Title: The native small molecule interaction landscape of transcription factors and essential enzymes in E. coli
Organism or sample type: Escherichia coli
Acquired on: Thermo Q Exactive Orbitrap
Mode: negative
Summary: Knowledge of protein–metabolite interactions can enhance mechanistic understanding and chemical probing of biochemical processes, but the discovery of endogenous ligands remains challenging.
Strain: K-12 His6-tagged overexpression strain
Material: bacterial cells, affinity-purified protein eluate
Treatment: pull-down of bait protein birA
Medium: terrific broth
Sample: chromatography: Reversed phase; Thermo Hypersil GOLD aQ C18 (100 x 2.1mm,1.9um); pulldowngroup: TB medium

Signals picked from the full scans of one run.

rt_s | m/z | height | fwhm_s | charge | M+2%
445 | 125.899 | 1.5e5 | 11 | - | -
446 | 255.232 | 9.4e7 | 6 | 1 | 1
446 | 267.232 | 1.6e5 | 8 | - | -
448 | 194.905 | 1.1e6 | 14 | - | -
448 | 123.901 | 4.1e5 | 105 | - | -
448 | 221.103 | 2.8e5 | 6 | - | -
448 | 195.905 | 1.9e5 | 14 | - | -
449 | 299.026 | 1.5e5 | 19 | - | -
450 | 374.244 | 3.4e5 | 5 | - | -
450 | 353.200 | 3.1e5 | 5 | - | -
451 | 183.010 | 1.9e5 | 10 | - | -
452 | 281.248 | 4.9e6 | 6 | 1 | -
452 | 196.983 | 3.3e6 | 7 | 1 | -
452 | 218.985 | 1.1e6 | 6 | - | -
452 | 156.012 | 7.4e5 | 6 | - | -
452 | 356.000 | 5.5e5 | 5 | - | -
452 | 385.177 | 3.7e5 | 5 | - | -
452 | 425.109 | 3.3e5 | 7 | 1 | -
452 | 402.006 | 3.1e5 | 6 | - | -
452 | 355.167 | 2.4e5 | 5 | - | -
452 | 136.006 | 1.7e5 | 6 | - | -
452 | 399.990 | 1.5e5 | 6 | - | -
452 | 768.491 | 1.3e5 | 5 | 1 | -
454 | 325.184 | 2.4e7 | 7 | 1 | 5
454 | 293.179 | 1.8e6 | 5 | 1 | -
454 | 397.225 | 1.4e5 | 5 | - | -
455 | 269.248 | 2.3e6 | 8 | 1 | -
455 | 788.974 | 4.1e5 | 5 | - | -
455 | 299.259 | 2.6e5 | 6 | - | -
456 | 163.060 | 5.9e5 | 20 | - | -
456 | 279.123 | 2.7e5 | 5 | - | -
457 | 485.278 | 5.0e5 | 5 | 1 | -
457 | 193.071 | 2.1e5 | 8 | - | -
457 | 359.262 | 1.2e5 | 22 | - | -
458 | 529.304 | 5.3e5 | 5 | - | -
458 | 573.331 | 3.4e5 | 5 | - | -
460 | 339.199 | 6.3e6 | 8 | 1 | 5
460 | 389.254 | 5.0e5 | 54 | 1 | -
460 | 617.357 | 2.0e5 | 5 | - | -
461 | 135.044 | 2.3e6 | 5 | 1 | -
461 | 347.244 | 7.8e5 | 6 | 1 | -
464 | 337.205 | 2.9e6 | 5 | 1 | -
464 | 413.196 | 4.4e5 | 7 | 1 | -
464 | 295.264 | 3.2e5 | 5 | - | -
466 | 267.091 | 3.8e6 | 6 | - | -
466 | 251.059 | 1.1e6 | 6 | - | -
466 | 268.090 | 4.3e5 | 6 | - | -
466 | 269.087 | 3.8e5 | 6 | - | -
466 | 252.059 | 1.2e5 | 6 | - | -
468 | 473.282 | 4.9e5 | 5 | - | -
468 | 423.384 | 2.9e5 | 7 | 1 | -
469 | 283.264 | 6.8e7 | 5 | 1 | 2
469 | 417.249 | 1.9e5 | 23 | 1 | -
470 | 381.231 | 2.6e6 | 6 | 1 | -
470 | 364.270 | 1.2e5 | 12 | - | -
472 | 321.210 | 7.8e5 | 4 | - | -
473 | 165.040 | 1.2e6 | 10 | - | -
473 | 425.257 | 9.8e5 | 5 | 1 | -
473 | 239.059 | 7.1e5 | 8 | - | -
473 | 314.077 | 2.5e5 | 5 | - | -
473 | 315.075 | 1.8e5 | 5 | - | -
473 | 117.018 | 1.5e5 | 472 | - | -
473 | 166.039 | 1.4e5 | 8 | - | -
474 | 313.078 | 1.3e6 | 6 | - | -
474 | 297.047 | 2.2e5 | 7 | - | -
475 | 469.283 | 6.6e5 | 5 | - | -
476 | 513.309 | 2.3e5 | 5 | - | -
478 | 564.343 | 2.6e5 | 5 | - | -
478 | 163.112 | 1.4e5 | 8 | - | -
481 | 297.279 | 1.7e5 | 7 | - | -
482 | 223.028 | 6.5e5 | 7 | - | -
482 | 365.236 | 4.3e5 | 5 | - | -
483 | 231.087 | 3.4e5 | 134 | 1 | -
487 | 409.262 | 2.2e5 | 5 | - | -
493 | 311.295 | 7.8e5 | 5 | - | -
493 | 295.122 | 5.2e5 | 5 | - | -
494 | 375.275 | 3.6e5 | 6 | - | -
494 | 465.430 | 2.5e5 | 8 | 1 | -
494 | 207.138 | 1.3e5 | 50 | - | -
498 | 341.109 | 2.9e5 | 5 | - | -
498 | 389.218 | 1.7e5 | 52 | - | -
500 | 193.071 | 3.8e6 | 6 | 1 | 6
500 | 267.091 | 3.2e6 | 6 | - | -
500 | 165.040 | 2.5e6 | 6 | - | -
500 | 251.059 | 8.9e5 | 5 | - | -
500 | 149.008 | 6.6e5 | 7 | - | -
500 | 268.090 | 3.8e5 | 5 | - | -
500 | 194.071 | 3.6e5 | 5 | - | -
500 | 269.087 | 3.2e5 | 5 | - | -
500 | 364.270 | 3.2e5 | 13 | 1 | -
500 | 166.039 | 2.5e5 | 7 | - | -
500 | 385.259 | 2.2e5 | 40 | - | -
500 | 177.040 | 1.8e5 | 6 | - | -
500 | 167.037 | 1.4e5 | 5 | - | -
501 | 329.288 | 1.2e7 | 49 | 1 | -
502 | 1117.680 | 2.8e5 | 6 | 1 | -
502 | 1161.706 | 2.3e5 | 5 | - | -
504 | 205.159 | 5.5e6 | 5 | 1 | -
504 | 897.549 | 6.8e5 | 6 | 1 | -
504 | 297.047 | 6.4e5 | 6 | - | -
504 | 985.601 | 6.1e5 | 6 | 1 | -
504 | 941.575 | 6.0e5 | 6 | 1 | -
504 | 853.523 | 5.5e5 | 6 | 1 | -
504 | 1029.628 | 5.0e5 | 6 | 1 | 19
504 | 809.497 | 4.1e5 | 6 | 1 | -
504 | 1073.653 | 3.8e5 | 6 | 1 | -
504 | 765.470 | 2.4e5 | 6 | - | -
504 | 343.267 | 2.4e5 | 40 | - | -
505 | 343.303 | 1.3e5 | 33 | - | -
506 | 327.309 | 1.3e7 | 26 | 1 | 3
506 | 331.294 | 2.6e5 | 40 | - | -
506 | 401.327 | 1.8e5 | 29 | - | -
507 | 331.284 | 4.6e5 | 40 | 1 | -
507 | 357.283 | 3.2e5 | 23 | - | -
508 | 327.236 | 1.3e5 | 60 | - | -
511 | 345.283 | 2.8e5 | 29 | - | -
511 | 333.264 | 1.5e5 | 47 | - | -
512 | 331.267 | 4.2e6 | 49 | - | -
512 | 387.275 | 1.9e6 | 36 | 1 | 11
512 | 219.175 | 9.9e5 | 9 | 1 | -
512 | 329.251 | 5.8e5 | 48 | - | -
512 | 391.234 | 4.5e5 | 47 | - | -
512 | 228.965 | 3.0e5 | 75 | - | -
512 | 449.221 | 2.3e5 | 53 | - | -
512 | 404.273 | 1.8e5 | 41 | - | -
512 | 357.319 | 1.3e5 | 43 | - | -
513 | 108.995 | 1.4e5 | 31 | - | -
514 | 168.998 | 1.2e6 | 66 | - | -
514 | 169.031 | 3.4e5 | 79 | - | -
515 | 132.866 | 1.5e5 | 34 | - | -
518 | 387.239 | 1.3e5 | 103 | - | -
519 | 332.271 | 8.3e5 | 49 | - | -
519 | 339.326 | 2.7e5 | 6 | - | -
519 | 419.265 | 2.6e5 | 36 | - | -
519 | 175.060 | 1.6e5 | 116 | - | -
519 | 275.113 | 1.2e5 | 119 | - | -
520 | 407.265 | 1.4e6 | 49 | 1 | -
520 | 465.252 | 9.1e5 | 49 | - | -
520 | 150.988 | 7.8e5 | 66 | - | -
520 | 403.270 | 7.4e5 | 50 | - | -
520 | 463.237 | 1.3e5 | 54 | - | -
521 | 405.286 | 3.0e7 | 54 | 1 | 6
521 | 403.306 | 1.6e6 | 53 | 1 | -
521 | 467.231 | 1.9e5 | 45 | - | -
522 | 167.019 | 8.4e5 | 68 | - | -
522 | 154.946 | 5.2e5 | 57 | - | -
522 | 507.478 | 2.7e5 | 8 | 1 | -
522 | 419.301 | 2.6e5 | 46 | - | -
522 | 467.285 | 1.6e5 | 44 | - | -
522 | 409.245 | 1.4e5 | 46 | - | -
522 | 169.998 | 1.3e5 | 59 | - | -
523 | 432.296 | 3.1e5 | 42 | - | -
523 | 465.270 | 2.7e5 | 43 | - | -
523 | 321.192 | 2.5e5 | 10 | - | -
523 | 437.240 | 1.5e5 | 35 | - | -
525 | 367.197 | 2.6e5 | 10 | - | -
525 | 295.122 | 2.2e5 | 5 | - | -
525 | 193.071 | 2.0e5 | 6 | - | -
528 | 466.254 | 3.1e5 | 48 | - | -
528 | 481.283 | 2.7e5 | 46 | - | -
528 | 433.316 | 2.4e5 | 53 | - | -
528 | 717.569 | 1.8e5 | 30 | - | -
528 | 523.239 | 1.6e5 | 53 | - | -
528 | 715.591 | 1.4e5 | 37 | - | -
529 | 479.304 | 2.4e6 | 63 | 1 | -
529 | 477.325 | 6.2e5 | 56 | 1 | -
529 | 407.293 | 5.1e5 | 50 | - | -
529 | 461.294 | 4.8e5 | 49 | 1 | -
529 | 541.250 | 1.7e5 | 71 | - | -
529 | 447.242 | 1.7e5 | 41 | - | -
529 | 341.160 | 1.4e5 | 79 | - | -
529 | 535.312 | 1.3e5 | 58 | - | -
529 | 311.150 | 1.3e5 | 95 | - | -
529 | 377.255 | 1.2e5 | 27 | - | -
530 | 376.260 | 1.4e5 | 42 | - | -
532 | 697.291 | 3.2e6 | 5 | 1 | -
532 | 681.296 | 2.0e6 | 6 | 1 | -
532 | 447.133 | 1.0e6 | 6 | - | -
532 | 901.446 | 5.3e5 | 3 | - | -
532 | 155.001 | 1.3e5 | 71 | - | -
533 | 385.296 | 2.0e5 | 64 | - | -
539 | 391.288 | 4.8e5 | 81 | - | -
539 | 443.242 | 2.8e5 | 72 | - | -
539 | 555.302 | 2.8e5 | 45 | - | -
539 | 433.245 | 1.7e5 | 51 | - | -
539 | 408.205 | 1.4e5 | 71 | - | -
541 | 648.418 | 1.9e5 | 35 | - | -
541 | 641.573 | 1.6e5 | 39 | - | -
541 | 385.186 | 1.3e5 | 100 | - | -
541 | 445.241 | 1.3e5 | 51 | - | -
542 | 483.263 | 6.4e5 | 55 | 1 | -
542 | 793.568 | 4.0e5 | 35 | 1 | 29
542 | 501.229 | 2.4e5 | 65 | - | -
542 | 379.279 | 1.8e5 | 38 | - | -
543 | 375.257 | 5.9e5 | 43 | - | -
544 | 140.985 | 9.3e5 | 56 | - | -
547 | 250.144 | 2.8e5 | 6 | - | -
548 | 186.113 | 1.3e5 | 500 | - | -
550 | 453.270 | 8.8e5 | 57 | 1 | -
550 | 449.295 | 3.5e5 | 90 | - | -
550 | 265.261 | 1.8e5 | 50 | - | -
550 | 369.155 | 1.2e5 | 31 | - | -
551 | 377.272 | 6.1e6 | 59 | - | -
551 | 511.257 | 7.4e5 | 54 | - | -
551 | 435.260 | 6.3e5 | 44 | - | -
551 | 116.933 | 5.3e5 | 10 | - | -
551 | 379.268 | 1.9e5 | 59 | - | -
556 | 641.090 | 2.9e5 | 5 | - | -
556 | 436.263 | 1.8e5 | 53 | - | -
558 | 201.039 | 1.2e5 | 17 | - | -
559 | 299.186 | 1.3e5 | 51 | - | -
559 | 248.079 | 1.2e5 | 13 | - | -
563 | 1173.759 | 3.2e5 | 14 | 1 | -
563 | 512.259 | 2.5e5 | 49 | - | -
564 | 451.034 | 1.3e5 | 10 | - | -
566 | 451.544 | 1.4e5 | 31 | - | -
566 | 230.103 | 1.4e5 | 92 | - | -
569 | 825.107 | 4.3e5 | 5 | - | -
571 | 451.552 | 1.4e5 | 17 | - | -
571 | 445.241 | 1.3e5 | 16 | - | -
572 | 1175.776 | 5.3e6 | 13 | 1 | 36
572 | 1211.752 | 9.5e5 | 14 | 1 | 56
572 | 1238.771 | 4.0e5 | 15 | 1 | 39
572 | 1441.930 | 2.6e5 | 16 | 1 | 50
572 | 283.082 | 1.3e5 | 23 | - | -
578 | 1221.781 | 2.0e5 | 15 | 1 | -
578 | 1179.788 | 1.6e5 | 12 | - | -
579 | 135.893 | 1.4e5 | 35 | - | -
579 | 301.092 | 1.2e5 | 43 | - | -
588 | 239.059 | 2.8e6 | 10 | - | -
588 | 223.028 | 2.2e6 | 10 | - | -
588 | 165.040 | 1.6e6 | 12 | - | -
588 | 313.078 | 1.4e6 | 10 | - | -
588 | 877.215 | 1.1e6 | 10 | 1 | 64
588 | 149.008 | 5.6e5 | 12 | - | -
588 | 240.058 | 4.3e5 | 10 | - | -
588 | 297.046 | 3.4e5 | 10 | - | -
588 | 241.056 | 2.8e5 | 10 | - | -
588 | 869.184 | 2.8e5 | 9 | 1 | -
588 | 314.077 | 2.7e5 | 8 | - | -
588 | 224.027 | 2.6e5 | 10 | - | -
588 | 867.186 | 2.2e5 | 10 | - | -
588 | 166.039 | 2.0e5 | 9 | - | -
588 | 894.204 | 1.9e5 | 7 | 1 | -
588 | 225.024 | 1.8e5 | 10 | - | -
588 | 315.075 | 1.8e5 | 8 | - | -
592 | 868.186 | 1.7e5 | 9 | - | -
